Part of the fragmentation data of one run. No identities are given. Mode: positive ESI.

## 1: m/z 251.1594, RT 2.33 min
mz = [249.215,249.144,235.086,232.072,219.098,217.131,217.107,217.061,208.067,193.085,190.073,143.077,142.105,133.096]
intensity = [48,47,38,51,44,61,100,51,51,52,38,55,36,36]

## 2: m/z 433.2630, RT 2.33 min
mz = [417.184,394.253,391.389,391.259,377.097,373.142,331.111,273.058,218.074,206.969,167.068,145.026,144.112,107.047]
intensity = [45,49,41,80,61,41,42,42,51,55,49,70,100,54]

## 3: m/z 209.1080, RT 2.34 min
mz = [207.098,207.052,192.067,191.932,169.042,167.045,164.029,146.075,122.094,98.955]
intensity = [51,84,59,55,100,73,63,76,27,69]

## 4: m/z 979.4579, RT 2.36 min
mz = [975.063,741.313,686.194,668.625,660.672,528.029,503.158,502.158,501.732,501.155,385.092,317.082,260.053,237.080]
intensity = [11,11,10,11,15,10,25,41,9,100,14,9,10,12]

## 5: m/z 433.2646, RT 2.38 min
mz = [415.260,412.215,387.149,373.123,363.078,356.070,352.138,280.078,257.087,232.169,221.123,201.009,151.033,133.059]
intensity = [67,85,82,98,100,84,76,69,71,80,76,75,71,71]

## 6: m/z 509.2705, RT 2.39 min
mz = [367.143,348.155,347.149,331.133,312.123,311.136,289.112,281.138,227.108,211.074,207.087,171.113,155.088,134.985]
intensity = [27,28,100,31,43,53,27,27,31,49,27,27,25,27]

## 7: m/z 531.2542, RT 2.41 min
mz = [529.290,529.186,529.128,474.207,441.114,411.222,359.986,352.081,295.149,293.115,234.080,203.068,178.081,110.072]
intensity = [61,58,100,69,70,57,69,68,69,59,57,62,61,61]

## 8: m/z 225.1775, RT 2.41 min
mz = [207.139,206.039,191.180,191.101,185.984,184.974,181.060,167.067,155.073,131.001,123.113,121.004,105.934,75.069]
intensity = [100,48,43,47,59,62,50,41,41,42,43,41,42,48]

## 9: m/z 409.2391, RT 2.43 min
mz = [387.885,380.051,355.060,343.265,312.242,293.125,278.179,250.064,211.092,210.087,207.032,205.047,143.916,136.055]
intensity = [88,83,71,69,88,79,81,76,100,97,79,79,91,86]

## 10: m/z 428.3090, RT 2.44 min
mz = [412.230,411.223,369.044,359.118,306.178,285.079,283.167,273.114,252.130,239.146,222.169,200.132,121.061,99.044]
intensity = [64,100,25,24,24,22,25,27,28,25,27,27,25,22]

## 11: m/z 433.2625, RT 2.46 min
mz = [431.210,430.213,417.138,389.211,372.231,371.233,350.686,315.093,305.189,292.128,229.110,190.097,151.040,103.055]
intensity = [57,56,60,61,57,100,57,73,60,83,60,79,73,56]

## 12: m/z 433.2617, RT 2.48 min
mz = [431.345,419.413,406.047,371.239,361.122,312.175,303.081,301.034,265.148,265.102,238.893,172.046,165.794,151.050]
intensity = [54,58,46,60,48,52,100,47,60,46,49,60,42,47]

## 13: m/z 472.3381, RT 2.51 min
mz = [470.230,457.254,456.251,455.246,437.101,362.236,357.201,305.160,282.819,279.116,261.136,229.022,201.000,177.121]
intensity = [15,18,14,100,14,13,17,22,13,13,14,13,13,17]

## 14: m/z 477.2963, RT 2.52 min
mz = [469.722,458.979,431.143,293.146,275.091,250.067,243.142,231.054,212.038,165.137,165.058,147.097,136.076,129.045]
intensity = [100,98,100,88,77,77,77,93,79,80,84,84,79,79]

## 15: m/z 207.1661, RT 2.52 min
mz = [205.095,190.128,188.985,188.108,175.003,166.976,155.185,149.008,143.041,141.092,134.071,123.079,112.936,100.989]
intensity = [100,27,21,29,21,30,27,21,15,33,37,24,28,30]

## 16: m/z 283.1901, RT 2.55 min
mz = [281.132,268.076,266.885,265.140,263.129,251.084,228.180,213.074,213.045,210.055,209.116,175.072,143.070,130.942]
intensity = [61,100,70,95,77,75,63,58,78,61,57,57,78,58]

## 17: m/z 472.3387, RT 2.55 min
mz = [456.253,455.246,406.024,377.220,339.188,283.151,261.145,209.153,195.122,194.166,159.021,157.045,135.121,133.087]
intensity = [66,100,38,28,28,51,28,38,49,33,29,29,36,34]

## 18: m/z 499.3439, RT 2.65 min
mz = [497.257,377.100,321.952,298.114,288.152,271.102,271.049,235.984,195.124,177.110,156.071,155.066,137.062,133.119]
intensity = [37,37,35,33,35,100,36,31,37,31,41,34,33,33]

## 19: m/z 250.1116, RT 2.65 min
mz = [248.135,246.302,233.140,225.106,221.028,208.987,205.052,193.062,181.127,169.114,158.046,142.944,112.989,97.066]
intensity = [100,75,71,66,78,71,75,90,81,88,83,66,75,90]

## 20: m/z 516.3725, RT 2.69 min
mz = [500.276,499.275,459.283,455.237,433.750,411.218,342.966,305.163,239.158,225.148,221.136,203.099,181.045,107.069]
intensity = [31,100,9,11,8,8,7,8,7,9,13,8,7,7]

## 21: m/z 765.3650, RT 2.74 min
mz = [601.157,573.204,509.679,441.151,429.186,401.992,396.112,369.024,327.143,315.086,249.113,227.093,151.036,143.091]
intensity = [79,100,86,89,79,88,80,93,88,95,82,84,77,84]

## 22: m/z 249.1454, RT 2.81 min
mz = [240.097,231.138,228.069,219.094,216.141,212.137,207.126,190.106,187.077,183.071,161.070,115.914,111.007,107.988]
intensity = [99,99,76,73,75,79,79,100,84,81,78,79,81,72]

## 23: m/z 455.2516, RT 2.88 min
mz = [453.152,325.098,320.079,290.114,269.136,260.152,240.090,239.167,239.088,220.130,209.075,181.048,155.073,142.181]
intensity = [6,9,6,6,6,6,13,5,100,6,10,8,6,6]

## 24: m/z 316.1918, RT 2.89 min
mz = [314.218,305.161,289.098,281.214,279.137,263.149,258.057,248.201,245.010,208.101,197.097,163.064,153.129,151.043]
intensity = [57,72,58,49,100,50,58,66,55,50,64,52,48,56]

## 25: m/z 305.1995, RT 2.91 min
mz = [287.122,270.061,267.161,266.072,265.070,265.018,259.088,253.135,221.111,181.058,177.078,168.109,137.057,133.079]
intensity = [73,54,69,85,58,68,62,100,74,71,56,73,56,54]

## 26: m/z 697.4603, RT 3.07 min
mz = [695.359,677.415,636.373,635.378,632.590,503.291,405.338,381.180,339.132,256.047,224.101,221.078,179.073,143.084]
intensity = [70,69,100,71,93,74,82,77,67,66,74,69,79,66]

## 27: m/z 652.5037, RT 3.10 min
mz = [650.384,636.386,635.383,530.344,524.307,499.166,393.184,387.105,286.136,285.125,265.161,254.143,233.079,122.079]
intensity = [30,26,50,22,22,23,100,19,21,51,26,24,19,21]

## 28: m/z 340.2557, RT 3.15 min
mz = [289.176,281.011,277.174,248.973,240.070,234.985,221.136,209.003,205.075,199.125,177.113,156.101,153.057,133.086]
intensity = [37,29,33,29,29,43,61,29,30,31,100,39,30,39]

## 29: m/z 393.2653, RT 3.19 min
mz = [391.683,391.224,390.736,382.720,382.216,362.716,339.204,305.158,296.144,274.137,263.144,179.067,167.069,133.081]
intensity = [34,40,33,37,100,26,31,32,39,34,32,25,32,27]

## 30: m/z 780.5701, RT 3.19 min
mz = [778.253,764.425,763.433,642.105,627.704,546.575,534.274,508.609,419.176,403.185,395.212,229.118,179.022,100.049]
intensity = [51,67,100,61,54,52,51,50,55,53,69,54,58,62]

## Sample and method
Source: Homo sapiens
Acquired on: maXis
Sample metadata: method: electrospray ionization (positive), C18 reverse phase, maXis Impact; extract: ethanol-water (1:1); material: skin swab; clinical group: healthy
Data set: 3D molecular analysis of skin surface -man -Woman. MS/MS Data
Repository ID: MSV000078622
